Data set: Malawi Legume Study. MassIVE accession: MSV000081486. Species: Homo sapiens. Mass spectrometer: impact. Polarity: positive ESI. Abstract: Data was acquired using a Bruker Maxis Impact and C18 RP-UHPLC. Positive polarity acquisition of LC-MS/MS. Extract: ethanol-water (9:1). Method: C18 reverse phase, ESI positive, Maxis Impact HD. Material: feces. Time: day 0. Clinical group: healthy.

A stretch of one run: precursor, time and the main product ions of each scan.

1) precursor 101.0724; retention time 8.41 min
mass/charge:
83.0859 101.0734
Abund:
10 100

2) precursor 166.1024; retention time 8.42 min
mass/charge:
82.0254 84.0479 85.0416 123.0917 124.0573 124.0879 125.0724 125.0890 134.0883 148.0884 150.0536 151.0122 166.0990
Abund:
2 8 2 2 2 69 5 4 2 11 2 2 100

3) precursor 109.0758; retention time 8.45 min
mass/charge:
107.5200 109.0758
Abund:
7 100

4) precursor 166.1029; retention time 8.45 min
mass/charge:
83.0576 84.0454 107.0608 120.0778 124.0885 125.0677 125.0874 125.1052 126.0668 140.0873 148.0888 149.0680 149.0946 151.0101 166.1007
Abund:
3 7 7 2 77 10 5 3 3 3 10 2 3 2 100

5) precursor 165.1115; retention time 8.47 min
mass/charge:
81.8834 83.0600 84.0410 107.0654 110.0729 124.0881 125.0863 137.9714 147.0564 148.0904 165.1139
Abund:
7 4 5 14 5 100 5 4 5 23 77

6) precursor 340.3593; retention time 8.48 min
mass/charge:
81.0295 83.0828 88.0715 90.9755 107.9670 159.0822 191.0144 203.0570 223.1255 247.2495 256.2661 271.1423 284.8250 322.1675 338.1054 338.3445 338.3901 340.3594
Abund:
2 2 3 2 2 2 2 1 2 1 1 2 2 1 10 2 1 100

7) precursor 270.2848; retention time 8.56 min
mass/charge:
90.9822 111.1137 113.0557 124.0927 148.0923 152.0849 172.0873 202.9480 202.9836 210.0941 230.1375 253.0340 254.2447 255.2614
Abund:
37 20 30 21 33 31 26 28 18 26 100 23 23 23

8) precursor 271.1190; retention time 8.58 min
mass/charge:
85.1033 123.0973 148.0823 158.1958 172.0896 185.0725 189.1143 201.0903 204.0849 227.0779 230.1032 230.1365 231.1276 241.9667 242.0798 254.2477 271.1194
Abund:
87 35 58 23 25 23 27 32 18 17 19 100 33 22 19 22 80

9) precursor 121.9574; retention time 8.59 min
mass/charge:
96.0807 106.0654 114.9810
Abund:
91 100 73

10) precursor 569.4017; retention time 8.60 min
mass/charge:
85.0649 117.0896 133.0825 152.0177 158.9441 179.0393 184.9793 186.1245 191.0057 197.1141 198.8664 200.9504 216.9140 244.1681 248.9612 250.1253 281.2916 284.8133 321.1683 321.9184 371.2418 409.7735 429.2783 429.7663 439.2213 443.1503 491.9722 501.2712 507.2259 533.4572 563.3818 566.5773 567.3563
Abund:
71 73 33 53 34 37 41 44 34 33 44 46 34 39 37 44 34 56 33 66 43 69 100 41 39 44 34 40 41 31 43 76 96

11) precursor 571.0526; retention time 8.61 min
mass/charge:
81.0297 117.0889 184.8904 186.1257 200.9535 215.1488 217.1042 233.1820 235.1343 244.1632 255.1556 273.1901 283.3004 285.2987 298.2424 302.8500 342.2257 351.1634 351.2422 375.2420 432.9477 490.8791 525.3727 545.5889 551.1653 568.4070 568.5848 569.3010 569.4363 571.0524
Abund:
10 10 6 20 6 16 5 10 5 13 8 21 8 7 6 5 6 8 6 6 8 7 6 6 9 8 6 7 9 100

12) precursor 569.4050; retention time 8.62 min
mass/charge:
89.0602 90.9764 117.0901 175.0891 184.8906 186.1185 190.0242 200.9660 213.9195 215.1481 226.9565 233.1693 244.2915 282.2765 284.8181 302.2306 315.9007 344.8044 345.2317 360.1783 396.1987 427.0389 430.9073 458.2983 489.0431 545.3677 549.4729 563.3615 566.2761 567.3472
Abund:
81 38 72 51 59 100 49 36 39 61 38 38 52 36 62 51 75 45 48 48 59 41 36 48 43 90 45 48 36 54

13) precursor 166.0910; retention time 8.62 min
mass/charge:
104.0493 107.0611 124.0864 125.0723 126.0788 148.0892 149.0866 156.9916
Abund:
2 5 100 6 6 6 7 3

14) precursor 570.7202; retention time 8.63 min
mass/charge:
81.0376 117.0909 126.0726 186.1008 186.1248 213.9118 215.1449 227.9516 231.0224 236.1303 261.8394 284.8107 291.2202 300.2926 302.2057 302.8218 317.8808 339.1848 342.7647 389.2471 568.5820 569.0334 570.7197
Abund:
5 10 4 5 12 4 7 8 4 4 6 4 5 5 6 4 5 4 4 5 6 5 100

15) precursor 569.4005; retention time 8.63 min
mass/charge:
109.1020 157.1023 179.1030 184.8904 187.1258 195.9745 196.9857 215.1448 226.9509 244.1698 248.1691 250.9654 271.1516 296.0972 313.1924 361.9040 471.2926 481.2900 527.0405 560.2518 566.5685 567.3717 567.5895 567.7689
Abund:
32 43 33 54 33 42 36 88 100 54 39 37 38 32 35 35 40 35 45 40 33 37 38 35

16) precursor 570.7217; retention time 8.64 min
mass/charge:
80.9544 81.0307 117.0879 175.1333 186.1237 186.8905 215.1422 244.1656 247.8236 248.1660 267.1841 267.8481 302.2055 313.1957 319.0791 380.2547 427.2890 482.7924 505.3598 563.3722 570.7203
Abund:
3 15 9 13 12 4 7 4 3 4 6 4 4 3 5 4 3 5 4 4 100

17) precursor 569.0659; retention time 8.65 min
mass/charge:
81.0331 101.0968 117.0913 145.0897 157.0977 158.9657 175.1311 186.1273 218.9262 226.9521 233.1752 235.1580 244.1641 247.8331 279.1715 282.2768 283.2685 286.8575 291.2170 305.8779 322.2037 346.7871 400.2466 504.3760 553.4335 553.7137 565.8329
Abund:
41 52 82 73 42 53 77 100 34 73 43 52 66 62 35 35 34 36 38 40 39 51 33 35 50 34 42

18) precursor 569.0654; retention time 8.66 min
mass/charge:
81.0323 117.0909 157.1246 175.1345 186.1225 215.1467 226.9502 228.8177 247.8297 253.8144 267.1765 273.1826 291.0994 295.8909 331.2069 353.7982 386.8521 441.3020 462.7250 505.3170 505.3500 525.4165 537.0555 563.3837 567.2869
Abund:
30 100 26 26 64 81 35 21 31 20 22 73 20 25 24 24 21 24 23 22 20 21 21 28 29

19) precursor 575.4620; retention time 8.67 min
mass/charge:
81.0308 99.0817 101.0774 143.1055 152.9578 168.0390 184.8901 191.0206 216.9247 223.8915 243.8528 251.1410 255.9255 264.0114 275.1495 283.0746 321.2418 336.9173 346.7865 358.9754 401.9718 425.2141 426.8529 517.3046 519.2742 527.8090 528.9655 536.9622 543.0046 555.4972 557.3424 572.0544 573.3605 573.4124 573.4753 575.4653
Abund:
6 8 5 6 5 8 7 5 11 6 6 9 6 6 5 7 13 6 6 5 5 6 5 5 7 5 6 8 6 6 7 19 30 10 19 100

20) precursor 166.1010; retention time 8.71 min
mass/charge:
81.0433 83.0597 84.0447 84.0665 107.0584 123.0782 124.0857 125.0828 129.0574 148.0858 148.1160 149.0705 149.0862 150.0671 166.0972
Abund:
2 3 6 3 3 5 100 15 2 11 4 2 3 2 97

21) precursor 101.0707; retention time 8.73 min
mass/charge:
83.0840 101.0706
Abund:
10 100

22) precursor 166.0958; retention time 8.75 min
mass/charge:
83.0619 84.0422 107.0592 108.0563 120.9614 123.8415 124.0859 125.0661 125.0847 148.0875 149.0686 166.0968
Abund:
7 2 4 2 2 2 84 12 5 9 2 100

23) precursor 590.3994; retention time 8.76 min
mass/charge:
81.0307 87.0448 117.0896 118.0896 158.9645 184.8877 195.9728 216.1495 216.9326 226.9496 233.1706 273.1892 290.9299 306.2032 310.3135 345.2368 351.2246 353.8098 368.9514 384.7913 420.7859 430.2894 443.2300 496.9289 506.2283 546.8401 587.4222 587.5474 588.3952 588.5562 590.3972
Abund:
11 6 17 7 5 4 8 4 5 6 12 8 6 7 5 6 5 4 7 6 6 5 4 5 5 5 4 100 11 39 92

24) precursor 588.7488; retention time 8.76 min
mass/charge:
80.9496 81.0318 94.0476 116.0848 117.0883 157.1018 175.1358 186.0663 186.1278 191.0139 208.2662 212.0466 216.1467 235.9634 248.1687 286.8682 302.7083 305.8756 310.3103 373.9122 381.2452 432.5271 447.3790 455.3216 476.8340 571.0460 585.9230
Abund:
28 34 26 29 100 30 77 36 29 24 34 29 35 40 29 27 47 24 26 25 24 27 35 27 33 27 27

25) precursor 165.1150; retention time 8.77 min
mass/charge:
81.0419 83.0575 107.0595 123.0941 124.0853 125.0542 125.0763 148.0609 148.0861 150.0668 165.1141
Abund:
4 5 10 6 100 5 7 5 13 6 62

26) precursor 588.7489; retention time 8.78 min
mass/charge:
81.0311 115.0757 159.1461 184.8864 186.1236 203.0496 215.1397 216.9246 234.1798 244.1642 247.8246 249.8797 313.1744 325.8891 331.2202 337.0760 349.0867 429.2727 487.3482 560.2219 564.9370 585.8690 586.5004
Abund:
100 52 34 57 54 34 42 38 44 36 36 34 35 38 43 45 43 34 36 36 34 37 45

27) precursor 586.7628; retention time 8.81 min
mass/charge:
81.0309 99.0800 117.0912 157.1001 175.1435 184.8852 186.1262 215.1419 233.1735 244.1664 247.8306 273.1899 302.2027 346.7812 389.2560 438.7956 439.2981 583.3747
Abund:
71 42 100 22 32 29 49 96 44 44 38 50 50 26 36 24 21 35

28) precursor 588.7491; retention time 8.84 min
mass/charge:
81.0318 101.0969 117.0913 175.1348 186.1256 215.1469 228.8181 235.1619 244.1650 248.1568 267.1767 273.1819 409.2706 429.2756 458.3099 487.3239 585.1619 586.4180
Abund:
43 14 70 24 100 17 14 11 54 12 17 31 15 11 20 15 11 14

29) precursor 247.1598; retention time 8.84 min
mass/charge:
83.0588 96.9241 124.0855 125.0867 148.0774 149.0782 158.0671 165.1167 187.1195 189.1011 200.2033 206.1429 207.1401 230.1686 247.1608
Abund:
5 3 100 10 10 3 3 13 5 6 3 9 6 4 22

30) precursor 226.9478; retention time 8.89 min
mass/charge:
90.9757 91.9802 108.9834 111.0819 158.9609 169.0395 184.9689 212.1042
Abund:
100 6 6 8 26 6 6 7

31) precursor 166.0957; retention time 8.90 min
mass/charge:
81.0443 84.0456 107.0614 124.0627 124.0858 125.0724 125.1052 148.0878 149.0770 166.0981
Abund:
5 6 2 4 100 9 4 10 4 86

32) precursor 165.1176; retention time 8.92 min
mass/charge:
82.0247 83.0573 84.0439 107.0612 108.0804 119.9742 120.0583 122.0952 123.9900 124.0870 125.0707 125.0912 136.0895 147.0973 148.0885
Abund:
3 3 3 7 3 4 4 6 3 100 5 6 5 3 11

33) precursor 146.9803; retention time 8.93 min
mass/charge:
87.0179 100.0312 104.0452 105.8642 107.0598 123.9645 124.9596 130.0288 146.9798
Abund:
3 6 7 2 2 100 3 9 34

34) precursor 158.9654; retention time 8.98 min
mass/charge:
90.9769 112.0724 130.0664
Abund:
100 6 4

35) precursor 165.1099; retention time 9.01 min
mass/charge:
82.0665 83.0614 84.0435 107.0658 111.0841 123.0929 124.0632 124.0871 125.0696 133.0629 135.9742 148.0858 149.0854
Abund:
3 4 6 3 3 2 3 100 6 3 3 14 3

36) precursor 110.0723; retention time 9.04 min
mass/charge:
97.0119 98.0171 106.0125 110.0718
Abund:
5 6 9 100

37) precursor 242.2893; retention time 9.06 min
mass/charge:
85.1018 93.0671 125.9759 144.0499 146.0593 184.8925 185.0547 198.1012 201.1178 201.1349
Abund:
47 53 71 88 71 91 62 56 91 100

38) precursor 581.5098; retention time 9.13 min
mass/charge:
87.0430 95.0809 97.1023 104.1110 111.1157 123.1126 139.1115 139.1451 150.1328 169.1195 179.1378 183.1309 185.1566 197.1482 200.1211 207.1751 211.0421 213.9813 218.9135 225.1809 235.9481 245.2248 261.1693 263.2366 263.9644 264.9686 281.2136 281.2486 282.2592 283.2707 342.8709 376.8495 399.9423 433.7968 536.8994 579.8836
Abund:
20 10 39 10 18 16 12 10 19 9 20 11 10 12 14 19 11 22 10 14 10 18 10 100 12 12 10 60 14 29 11 11 29 10 14 26

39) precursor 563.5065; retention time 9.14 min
mass/charge:
87.0420 90.9756 132.9941 135.0675 158.9698 165.1256 168.0396 169.0367 226.9525 259.0049 265.1357 269.0662 281.2956 282.2808 283.2867 288.8457 300.9046 309.3312 310.3076 311.3061 327.3426 328.8929 381.8825 387.8700 430.9082 468.2968 515.2077 559.5106 560.2701 560.3765 560.5474 561.2482 561.3230 561.3989 561.4761 561.5306
Abund:
9 32 9 15 21 9 10 9 30 8 11 11 14 27 14 7 10 16 51 11 11 11 8 8 11 9 9 13 9 16 18 11 100 42 9 9

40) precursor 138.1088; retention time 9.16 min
mass/charge:
96.0240 109.0742
Abund:
100 63
